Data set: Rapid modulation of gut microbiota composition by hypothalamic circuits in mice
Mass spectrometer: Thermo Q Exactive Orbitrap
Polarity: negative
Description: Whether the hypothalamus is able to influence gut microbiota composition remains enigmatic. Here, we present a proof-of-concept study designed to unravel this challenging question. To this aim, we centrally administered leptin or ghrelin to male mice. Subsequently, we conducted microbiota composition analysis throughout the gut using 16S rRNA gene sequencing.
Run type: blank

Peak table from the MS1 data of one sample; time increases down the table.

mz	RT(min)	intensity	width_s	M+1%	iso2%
192.8562	4.87	5.8e4	36	-	-
262.9373	4.87	5.4e4	204	-	-
176.8441	4.87	4.6e4	97	-	-
298.8224	4.87	4.3e4	26	-	-
175.0265	4.87	4.1e4	23	-	-
122.9708	4.87	4.0e4	32	-	-
119.9089	4.87	3.7e4	32	-	-
114.9353	4.92	1.7e5	194	-	-
160.8365	4.92	1.2e5	91	-	-
168.8334	4.92	8.8e4	288	-	-
98.9401	4.92	6.8e4	130	-	-
235.9191	4.92	5.5e4	162	-	-
162.8499	4.92	3.9e4	49	-	-
84.9392	4.92	3.8e4	36	-	-
97.0053	4.92	3.7e4	16	-	-
138.9719	4.97	1.2e5	285	-	-
297.1529	4.97	8.0e4	91	-	-
119.0362	4.97	6.5e4	42	-	-
208.8457	4.97	5.4e4	84	-	-
108.9369	4.97	4.2e4	29	-	-
126.0321	4.97	3.8e4	23	-	-
146.9230	5.03	7.1e4	227	-	-
189.0416	5.03	5.7e4	23	-	-
208.9741	5.03	5.4e4	110	-	-
134.0373	5.03	5.3e4	107	-	-
150.0018	5.03	3.9e4	45	-	-
276.9704	5.03	3.8e4	16	-	-
204.9249	5.08	1.6e5	191	-	-
255.8084	5.08	1.0e5	152	-	-
87.9732	5.08	5.9e4	97	-	-
137.8930	5.08	4.6e4	29	-	-
201.8346	5.08	3.4e4	19	-	-
97.9660	5.13	8.3e4	256	-	-
249.9423	5.13	5.9e4	65	-	-
228.9028	5.13	5.5e4	62	-	-
262.8828	5.13	5.0e4	39	-	-
156.8669	5.13	3.6e4	32	-	-
132.9015	5.19	7.0e4	149	-	-
112.9936	5.19	6.3e4	71	-	-
163.0266	5.19	3.9e4	42	-	-
196.9039	5.24	5.6e4	23	-	-
309.1740	5.24	5.3e4	32	-	-
150.0433	5.24	5.0e4	20	-	-
339.9276	5.24	4.1e4	36	-	-
202.9297	5.30	4.6e4	26	-	-
98.9568	5.30	4.5e4	23	-	-
252.9419	5.30	4.1e4	13	-	-
217.8747	5.30	3.8e4	23	-	-
339.2002	5.35	1.7e5	39	-	-
72.9433	5.35	1.3e5	110	-	-
231.9437	5.35	1.3e5	39	-	-
257.8052	5.35	1.1e5	149	-	-
146.9479	5.35	7.9e4	182	-	-
191.9948	5.35	6.8e4	272	-	-
140.9772	5.35	5.1e4	75	-	-
188.0108	5.35	4.3e4	32	-	-
128.0115	5.35	4.0e4	81	-	-
197.8861	5.35	3.8e4	26	-	-
110.9003	5.41	1.6e5	143	-	-
104.9550	5.41	1.3e5	171	-	-
166.0156	5.41	1.0e5	175	-	-
285.9085	5.41	4.7e4	19	-	-
69.9991	5.41	4.4e4	52	-	-
137.0005	5.46	7.0e4	240	-	-
206.9222	5.46	6.3e4	49	-	-
221.8373	5.46	6.1e4	139	-	-
193.9086	5.46	5.0e4	107	-	-
184.8952	5.46	3.5e4	39	-	-
107.9951	5.46	3.4e4	45	-	-
132.9557	5.51	2.0e5	175	-	-
196.8118	5.51	5.4e4	84	-	-
85.0048	5.51	5.2e4	120	-	-
118.9937	5.51	4.8e4	68	-	-
108.9033	5.57	1.8e5	266	-	-
279.8564	5.57	9.2e4	275	-	-
166.8659	5.57	7.8e4	191	-	-
140.0366	5.57	7.3e4	269	-	-
178.8436	5.57	4.1e4	45	-	-
153.9011	5.57	3.5e4	26	-	-
269.8448	5.62	2.0e5	175	-	-
268.8475	5.62	7.4e4	165	-	-
171.0673	5.62	6.9e4	87	-	-
175.0621	5.62	5.2e4	55	-	-
159.0323	5.62	5.0e4	29	-	-
219.8405	5.68	8.9e4	107	-	-
161.0467	5.68	7.8e4	130	-	-
186.8734	5.68	6.9e4	75	-	-
292.8646	5.68	5.4e4	84	-	-
110.0260	5.68	4.3e4	29	-	-
217.8658	5.73	4.9e4	58	-	-
160.8375	5.78	2.0e5	36	-	-
91.0279	5.78	1.1e5	71	-	-
179.0361	5.78	3.2e4	16	-	-
140.0002	5.84	6.4e4	165	-	-
189.0416	5.84	3.6e4	36	-	-
126.0210	5.89	1.1e5	253	-	-
172.0275	5.89	1.0e5	62	-	-
127.8715	5.95	2.0e5	375	-	-
187.8524	5.95	1.7e5	23	-	-
139.0049	5.95	1.1e5	75	-	-
155.8754	5.95	7.4e4	58	-	-
188.9428	5.95	6.8e4	52	-	-
193.8800	5.95	5.7e4	281	-	-
154.0157	5.95	5.4e4	62	-	-
113.0257	5.95	4.6e4	19	-	-
171.8895	5.95	3.5e4	33	-	-
137.0005	6.00	1.1e5	16	-	-
181.9185	6.00	6.5e4	100	-	-
136.8956	6.00	6.1e4	120	-	-
175.0259	6.00	5.6e4	65	-	-
229.8746	6.00	5.2e4	178	-	-
247.9886	6.00	4.5e4	52	-	-
167.8773	6.00	4.2e4	26	-	-
313.8378	6.05	1.9e5	191	-	-
225.9270	6.05	1.0e5	77	-	-
112.0166	6.05	6.8e4	58	-	-
169.8750	6.05	5.2e4	39	-	-
106.0058	6.05	5.2e4	36	-	-
180.9740	6.11	6.1e4	154	-	-
191.9294	6.11	5.9e4	49	-	-
144.8738	6.11	3.2e4	23	-	-
164.8298	6.16	8.8e4	29	-	-
198.9082	6.16	6.0e4	81	-	-
300.8193	6.16	5.1e4	29	-	-
117.0571	6.16	5.0e4	55	-	-
125.9012	6.16	4.7e4	23	-	-
186.8649	6.27	1.6e5	103	-	-
171.8722	6.27	7.3e4	90	-	-
213.8702	6.27	5.8e4	74	-	-
129.9770	6.32	2.2e5	274	-	-
92.9208	6.32	8.9e4	94	-	-
190.8557	6.32	7.4e4	193	-	-
167.9045	6.32	5.8e4	49	-	-
178.9214	6.32	4.1e4	39	-	-
159.8876	6.32	3.8e4	39	-	-
114.0209	6.38	7.3e4	430	-	-
124.8924	6.43	1.7e5	151	-	-
112.9829	6.43	1.6e5	74	-	-
153.9011	6.43	9.0e4	87	-	-
125.9010	6.43	6.4e4	45	-	-
184.9028	6.43	5.1e4	19	-	-
187.9332	6.43	4.7e4	61	-	-
188.8955	6.49	2.1e5	145	-	-
188.8588	6.49	1.2e5	74	-	-
247.8927	6.49	9.0e4	58	-	-
229.0098	6.49	8.3e4	29	-	-
165.8803	6.49	6.2e4	87	-	-
91.0108	6.49	5.4e4	16	-	-
103.0410	6.49	5.1e4	35	-	-
306.7724	6.49	4.2e4	26	-	-
123.9034	6.54	2.2e5	100	-	-
139.8739	6.54	1.8e5	116	-	-
160.8524	6.54	1.3e5	49	-	-
214.8917	6.54	1.2e5	100	-	-
327.8591	6.54	1.1e5	109	-	-
146.9246	6.54	9.3e4	190	-	-
316.8017	6.54	6.8e4	16	-	-
331.9192	6.54	6.1e4	48	-	-
189.8708	6.59	1.8e5	48	-	-
199.8875	6.59	1.7e5	96	-	-
178.8850	6.59	1.6e5	141	-	-
239.9037	6.59	1.0e5	80	-	-
211.8729	6.59	9.8e4	87	-	-
275.8796	6.59	9.1e4	126	-	-
368.7814	6.59	8.7e4	83	-	-
188.8660	6.59	8.2e4	48	-	-
320.7781	6.59	6.4e4	51	-	-
297.1530	6.59	5.5e4	32	-	-
110.0009	6.59	5.2e4	61	-	-
167.8346	6.59	5.2e4	58	-	-
178.8442	6.59	4.5e4	48	-	-
210.9383	6.59	4.3e4	38	-	-
161.9687	6.59	3.9e4	35	-	-
164.9283	6.65	8.0e4	139	-	-
399.8349	6.65	7.1e4	22	-	-
191.9472	6.65	7.1e4	74	-	-
115.0161	6.65	5.8e4	26	-	-
213.9172	6.65	5.5e4	22	-	-
90.9929	6.65	5.3e4	61	-	-
250.8839	6.65	4.4e4	39	-	-
61.9862	6.70	9.8e4	87	-	-
162.8514	6.70	8.0e4	96	-	-
163.9299	6.70	7.3e4	93	-	-
124.9109	6.70	5.6e4	74	-	-
110.0261	6.70	5.2e4	32	-	-
139.9044	6.70	5.1e4	70	-	-
162.8261	6.70	5.1e4	54	-	-
218.9017	6.70	5.0e4	16	-	-
189.7883	6.70	4.0e4	35	-	-
136.0528	6.70	3.6e4	29	-	-
170.8850	6.75	2.1e5	119	-	-
162.8310	6.75	1.7e5	19	-	-
224.9092	6.75	1.3e5	55	-	-
330.8070	6.75	1.2e5	70	-	-
162.8953	6.75	1.1e5	77	-	-
230.8823	6.75	1.0e5	83	-	-
160.8976	6.75	1.0e5	80	-	-
366.7837	6.75	8.9e4	106	-	-
357.8343	6.75	8.6e4	113	-	-
153.0317	6.75	7.3e4	203	-	-
